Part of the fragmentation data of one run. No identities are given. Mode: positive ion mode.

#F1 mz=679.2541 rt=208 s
81.038/51;337.103/409;338.105/98;365.136/1000;366.078/52;366.136/188

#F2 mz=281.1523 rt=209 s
99.044/304;105.031/344;107.021/192;107.049/1000;142.973/147;145.065/160;147.080/207;149.028/147;149.135/147;161.096/352;165.055/194;167.067/312;173.092/244;175.104/165;177.056/178;185.176/163;187.112/648;188.083/155;188.117/218;194.092/176;195.091/155;199.103/160;207.042/215;207.069/192;221.104/155;237.068/144;245.105/147;246.159/155;263.092/278;263.125/210;263.159/297;265.128/231;265.156/205;265.204/178;265.239/165;279.159/333

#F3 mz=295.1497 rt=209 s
95.086/54;97.066/73;99.059/69;107.048/56;125.087/63;126.059/57;133.100/82;143.078/70;157.102/124;160.990/67;163.116/85;168.103/76;169.093/53;181.047/72;184.003/60;190.124/56;191.103/56;197.010/65;207.154/49;209.085/62;215.014/53;215.175/64;217.110/71;237.031/75;237.200/62;256.242/51;267.056/52;271.043/63;278.154/51;279.063/68;279.092/61;279.227/56;291.963/54;293.137/102;293.169/112;295.152/1000

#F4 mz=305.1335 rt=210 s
79.054/93;106.863/46;107.039/76;145.926/38;159.049/83;160.969/64;163.118/80;169.072/49;179.021/73;179.101/64;183.101/64;201.051/19;207.066/65;214.055/42;225.145/45;249.141/47;258.073/45;258.150/40;269.175/63;269.210/40;271.029/73;277.091/46;283.015/62;285.150/43;285.184/82;286.215/32;288.189/73;303.130/43;303.168/83;305.136/1000

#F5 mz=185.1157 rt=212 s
79.057/99;81.056/107;85.028/292;97.068/129;99.079/129;105.030/129;113.097/91;114.970/109;115.112/44;121.090/89;121.106/209;123.119/101;131.082/125;137.101/131;139.112/607;141.991/95;149.019/89;153.062/159;161.939/68;167.107/147;168.115/36;168.140/28;168.178/42;181.109/48;185.113/1000

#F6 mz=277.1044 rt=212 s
91.047/372;123.041/233;134.031/651;153.130/384;155.104/523;158.105/1000;171.117/628;181.038/163;191.076/570;217.122/454;219.096/407;223.156/337;235.100/814;237.087/465;237.119/593;247.091/639;255.076/605;259.046/593;260.182/1000;261.135/384;275.106/535;275.202/581

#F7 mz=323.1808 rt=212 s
107.090/151;151.061/200;159.052/126;159.071/211;163.076/137;175.116/197;179.094/146;186.090/194;187.951/194;199.091/154;200.177/177;209.103/189;213.112/234;215.022/137;229.103/134;247.167/131;247.248/123;248.247/143;261.205/131;265.089/186;265.212/169;265.257/143;269.085/189;283.264/263;303.167/169;304.155/229;305.146/117;305.181/209;305.230/151;307.154/246;307.194/223;317.060/140;321.054/283;321.157/414;321.169/443;323.184/1000

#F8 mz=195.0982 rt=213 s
97.057/146;105.038/79;139.119/101;159.062/91;170.135/149;177.128/185;195.095/1000

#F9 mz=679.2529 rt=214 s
337.105/565;337.198/47;338.103/136;363.175/56;365.136/1000;366.139/278;367.132/41

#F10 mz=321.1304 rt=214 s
115.078/21;116.050/29;123.116/32;127.077/24;164.062/17;181.041/16;183.102/16;187.081/21;187.120/46;189.071/6;189.113/20;191.072/22;191.133/27;201.147/20;218.089/22;219.143/20;231.087/18;259.099/25;262.134/24;275.224/20;277.136/19;283.023/15;303.147/11;305.164/16;319.091/24;319.124/32;319.244/29;321.126/1000

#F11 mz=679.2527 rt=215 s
337.104/442;338.111/90;365.134/1000;366.137/232

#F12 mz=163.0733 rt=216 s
89.062/211;105.017/111;163.071/1000

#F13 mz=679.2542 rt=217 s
337.106/557;338.105/92;365.133/1000;365.182/65;366.137/188;367.162/45

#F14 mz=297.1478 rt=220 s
91.055/116;99.042/97;105.068/133;107.049/979;121.064/95;124.088/95;133.065/1000;135.050/204;137.056/103;149.064/103;177.078/230;177.099/189;178.099/137;182.083/99;191.075/120;191.100/347;194.059/156;201.168/219;209.120/137;211.077/164;219.143/124;227.069/166;238.100/120;239.054/109;243.095/99;243.175/95;258.170/126;260.172/122;275.205/101;277.195/107;279.143/160;280.153/143;281.152/156;295.156/271;295.193/154;295.223/107

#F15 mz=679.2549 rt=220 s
337.107/373;338.101/84;365.134/1000;366.137/221;367.169/57

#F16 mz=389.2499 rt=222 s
100.111/34;116.062/26;134.037/33;153.072/33;158.064/35;165.021/28;167.053/26;167.071/26;184.067/27;191.071/30;191.103/31;199.229/28;211.162/31;219.132/26;227.123/37;233.083/127;245.132/35;249.091/34;251.068/33;257.136/29;267.081/28;283.139/28;296.133/33;305.075/46;337.095/27;351.122/35;357.128/33;359.156/27;369.135/83;371.158/26;371.237/36;373.175/99;373.219/26;387.149/32;387.201/38;389.247/1000

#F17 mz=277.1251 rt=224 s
105.036/520;107.089/218;144.089/168;152.062/168;155.105/772;161.070/154;163.077/232;168.057/197;169.020/154;173.097/182;175.074/172;180.101/189;187.073/161;194.167/161;201.153/281;203.148/105;205.031/133;210.106/172;215.024/147;215.124/168;219.055/137;221.057/175;221.160/235;234.120/228;235.092/186;236.063/133;247.079/274;250.061/137;257.155/197;259.107/186;261.126/137;262.097/147;263.117/214;273.104/256;275.162/218;277.127/1000

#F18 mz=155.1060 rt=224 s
81.024/45;85.029/71;87.044/36;91.053/34;93.070/69;95.049/30;95.085/391;99.048/45;101.042/40;101.060/69;102.046/45;109.102/227;113.055/60;113.099/42;113.967/45;119.083/69;125.857/29;127.112/69;137.097/148;138.098/31;140.010/36;155.104/1000

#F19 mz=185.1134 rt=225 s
97.056/134;97.095/73;106.075/99;139.067/132;143.993/32;149.083/146;163.112/555;167.105/140;167.135/115;167.188/49;181.129/75;185.117/1000

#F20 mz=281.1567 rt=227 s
93.065/191;95.088/423;107.053/300;109.055/202;109.096/184;111.079/173;119.083/213;121.023/177;125.100/184;127.075/282;127.119/177;128.080/177;133.092/296;149.066/173;155.116/246;165.054/220;165.079/188;173.101/188;177.095/173;178.102/199;187.105/217;189.095/231;196.104/253;207.144/307;211.076/1000;221.099/278;221.153/249;223.178/271;225.073/228;225.122/199;227.068/191;245.153/921;262.138/260;263.143/628;265.139/173;265.250/386

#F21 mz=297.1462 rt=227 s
97.062/400;98.058/400;107.084/356;125.060/375;125.088/487;127.075/437;133.089/375;137.096/431;159.106/363;172.141/375;184.088/512;187.111/825;195.038/400;199.071/394;207.072/387;209.087/350;209.113/394;211.073/869;211.119/381;213.048/363;225.094/531;231.078/625;235.142/344;237.091/1000;239.242/369;240.157/381;249.113/363;263.100/344;276.053/387;277.126/900;277.154/406;278.129/344;279.142/519;281.147/613;281.180/450;295.149/381

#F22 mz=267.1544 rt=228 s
98.973/41;105.074/85;107.085/92;125.064/80;132.101/34;167.014/59;169.010/75;175.115/49;177.119/32;181.093/59;191.013/38;191.068/89;191.104/42;193.122/79;206.112/52;207.103/39;209.117/51;213.127/54;213.147/54;220.169/31;222.090/56;233.051/61;233.157/61;243.089/75;247.083/38;249.149/126;251.114/41;265.101/36;265.141/66;267.154/1000

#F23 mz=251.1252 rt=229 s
84.067/59;105.063/53;118.072/30;121.100/45;125.092/47;151.964/12;153.091/39;154.074/38;165.091/57;169.047/43;191.071/43;191.102/127;230.858/22;232.017/73;235.131/54;235.169/54;241.151/37;249.114/97;251.122/1000

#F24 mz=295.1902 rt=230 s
97.064/164;99.086/135;103.047/135;123.078/283;149.045/140;154.132/215;163.109/237;164.085/150;165.131/181;181.123/133;182.135/128;183.139/172;191.108/329;199.076/159;208.142/142;209.117/1000;210.127/263;211.073/478;216.031/138;216.172/157;217.110/128;237.093/488;241.920/140;245.073/138;249.166/193;253.081/186;253.124/184;259.201/215;277.162/169;277.187/341;279.135/200;293.132/249;293.151/280;293.173/290;293.217/237;295.186/824

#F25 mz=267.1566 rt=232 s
95.050/561;123.110/492;147.084/561;149.098/500;165.088/561;167.097/793;168.087/440;171.103/457;181.130/224;185.056/543;187.097/578;190.162/423;195.060/492;196.992/371;204.974/595;209.115/397;212.933/431;233.112/121;233.146/1000;248.132/293;249.149/673;250.199/371;251.131/233;251.173/466;254.054/423;265.140/733;265.246/388

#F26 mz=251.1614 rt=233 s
97.065/49;103.062/36;123.044/42;135.103/39;138.861/28;172.070/62;191.075/41;191.099/77;203.038/55;205.148/57;207.988/40;211.097/74;217.120/39;221.088/52;232.179/40;233.153/33;239.193/59;249.094/38;251.160/1000

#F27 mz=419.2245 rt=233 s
82.039/202;99.042/237;103.035/195;127.039/859;128.030/309;133.098/290;153.100/202;163.107/252;175.083/214;181.080/248;190.996/260;212.087/206;231.181/225;233.065/408;233.079/404;234.083/229;244.163/198;245.133/347;247.073/282;254.071/206;262.104/279;263.107/214;271.069/229;271.091/263;285.148/229;289.094/385;291.089/240;309.147/198;311.015/279;365.054/237;387.134/271;387.165/256;400.145/214;408.179/302;417.161/298;417.227/1000

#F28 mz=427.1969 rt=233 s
125.095/145;143.115/233;151.077/183;155.062/151;171.124/160;183.141/148;209.076/404;211.129/151;212.121/157;219.117/148;224.143/151;227.107/174;229.095/169;233.077/212;249.186/172;251.158/145;252.914/151;265.150/166;265.176/151;275.196/163;283.031/148;286.149/148;289.096/235;291.119/294;321.159/195;325.131/279;333.205/154;335.202/160;337.180/209;351.209/326;375.184/174;407.227/163;407.254/145;409.217/384;425.212/1000;425.247/733

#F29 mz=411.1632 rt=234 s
126.098/26;129.092/26;131.090/28;135.092/24;143.106/24;165.082/24;165.134/27;171.116/27;181.124/43;189.099/29;195.131/47;203.164/29;209.111/33;227.120/38;231.103/62;237.152/26;241.144/23;251.169/27;252.136/25;257.044/28;267.151/39;275.178/45;291.111/140;295.187/25;301.177/33;351.140/143;352.147/114;375.215/70;391.234/44;391.264/28;393.169/25;393.208/25;395.210/37;409.220/92;409.254/117;411.158/1000

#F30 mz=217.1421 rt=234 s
93.035/741;97.056/753;101.057/976;105.037/469;135.091/432;160.986/531;162.138/346;163.030/1000;175.093/778;178.979/420;180.119/580;180.143/296;181.117/457;186.089/642;188.105/543;193.064/506;197.000/556;199.076/469;199.096/691;215.016/914

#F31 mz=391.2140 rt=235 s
92.096/98;107.090/169;125.098/124;131.083/115;143.101/132;161.089/112;175.035/102;175.097/318;189.113/122;195.084/118;203.106/107;203.129/205;209.119/152;213.111/300;217.142/171;218.144/96;230.083/112;231.126/308;245.131/438;247.113/115;250.141/115;261.065/115;263.150/108;269.106/110;299.134/107;316.155/105;319.103/125;355.214/383;356.224/190;357.206/105;372.194/113;373.222/1000;374.151/166;374.220/284;376.804/105;389.188/362

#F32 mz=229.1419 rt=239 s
102.109/92;109.101/211;113.095/125;125.064/110;149.060/426;151.117/149;155.106/138;173.100/92;173.126/143;193.163/90;197.010/105;207.042/114;210.155/114;211.097/219;221.043/151;229.141/1000

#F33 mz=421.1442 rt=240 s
147.041/69;149.050/65;153.085/56;163.070/96;164.082/81;179.074/59;180.976/55;185.113/116;187.086/56;197.010/68;199.158/53;217.104/58;229.146/157;233.078/64;235.064/53;239.062/55;241.104/61;261.114/244;277.219/73;286.099/73;304.223/57;305.102/83;311.059/124;323.157/60;368.216/73;373.223/64;377.236/56;385.179/61;401.223/63;402.200/58;403.227/116;403.278/98;419.178/150;419.208/242;419.244/164;421.146/1000

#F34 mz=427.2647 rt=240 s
97.099/113;99.082/87;106.035/70;112.986/80;120.087/88;121.100/98;123.078/79;151.111/64;151.139/62;181.086/79;181.121/67;192.061/62;195.094/64;215.164/67;217.141/69;221.070/66;223.133/75;224.060/77;225.116/64;231.188/81;240.133/68;252.121/75;255.081/68;261.087/107;261.110/101;262.109/107;294.188/67;310.118/96;316.143/90;324.137/125;334.147/79;391.193/78;393.232/69;395.200/127;425.245/182;427.267/1000

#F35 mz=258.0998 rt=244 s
75.048/115;99.088/152;105.007/274;105.032/589;106.040/142;117.070/164;117.095/122;119.071/137;143.070/269;145.125/193;160.977/369;160.995/665;163.035/154;163.077/614;164.031/127;164.073/298;170.088/120;179.001/196;187.071/125;190.024/132;191.059/257;197.010/922;206.129/135;207.049/135;209.072/142;213.066/115;215.021/927;238.104/161;239.136/240;239.173/130;240.098/156;240.131/580;240.200/144;243.151/112;258.098/1000

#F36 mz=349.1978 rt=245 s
105.030/49;113.048/64;113.102/38;117.087/41;125.100/41;143.105/54;156.083/38;163.075/88;164.081/44;173.116/112;177.114/48;181.074/46;181.093/59;183.061/47;191.101/70;193.081/36;193.122/39;206.079/52;209.121/35;235.104/38;235.197/36;239.056/51;277.135/58;281.169/50;290.066/43;294.223/38;311.202/57;312.222/36;313.210/59;319.111/38;329.158/40;333.209/38;347.041/36;347.145/69;347.168/87;349.199/1000

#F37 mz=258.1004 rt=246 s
105.037/289;106.038/109;112.990/72;117.091/256;143.076/85;143.107/70;149.008/80;160.990/568;161.996/72;163.078/507;164.052/86;164.078/473;171.023/70;179.004/615;189.031/57;189.054/69;191.054/194;196.957/65;197.011/923;197.078/64;198.000/73;199.023/68;209.064/117;214.847/66;215.020/951;216.027/86;231.098/62;237.017/68;237.046/133;239.127/158;239.165/127;240.098/98;240.129/559;245.068/78;255.037/113;258.098/1000

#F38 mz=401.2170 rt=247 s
95.086/559;97.085/796;125.103/688;149.051/591;163.070/699;165.129/667;171.101/602;175.100/828;183.041/559;209.096/688;213.147/871;214.104/624;227.108/656;227.129/817;229.148/936;253.145/634;261.324/774;271.084/624;280.114/807;284.167/699;295.021/667;308.224/699;311.275/720;313.084/796;313.163/559;340.229/548;342.182/731;365.235/807;369.092/967;384.190/817;385.175/667;385.217/763;385.247/634;399.107/1000;399.261/903;399.308/871

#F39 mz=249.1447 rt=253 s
107.084/31;117.090/47;123.057/34;155.108/54;160.975/56;173.101/33;201.158/44;225.075/77;230.143/36;231.127/34;231.150/63;232.073/52;233.145/34;249.142/1000

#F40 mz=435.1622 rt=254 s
208.119/5;233.081/6;235.125/9;247.138/6;377.153/8;417.262/6;433.106/5;433.225/25;433.265/21;435.161/1000

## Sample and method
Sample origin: Homo sapiens
MS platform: maXis
Preparation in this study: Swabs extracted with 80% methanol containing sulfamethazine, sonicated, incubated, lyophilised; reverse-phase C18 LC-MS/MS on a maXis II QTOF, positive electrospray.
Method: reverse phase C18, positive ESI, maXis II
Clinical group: deceased
Extract: 80% methanol
Treatment: decomposition of donor body outdoors
Material: skin swab
Project: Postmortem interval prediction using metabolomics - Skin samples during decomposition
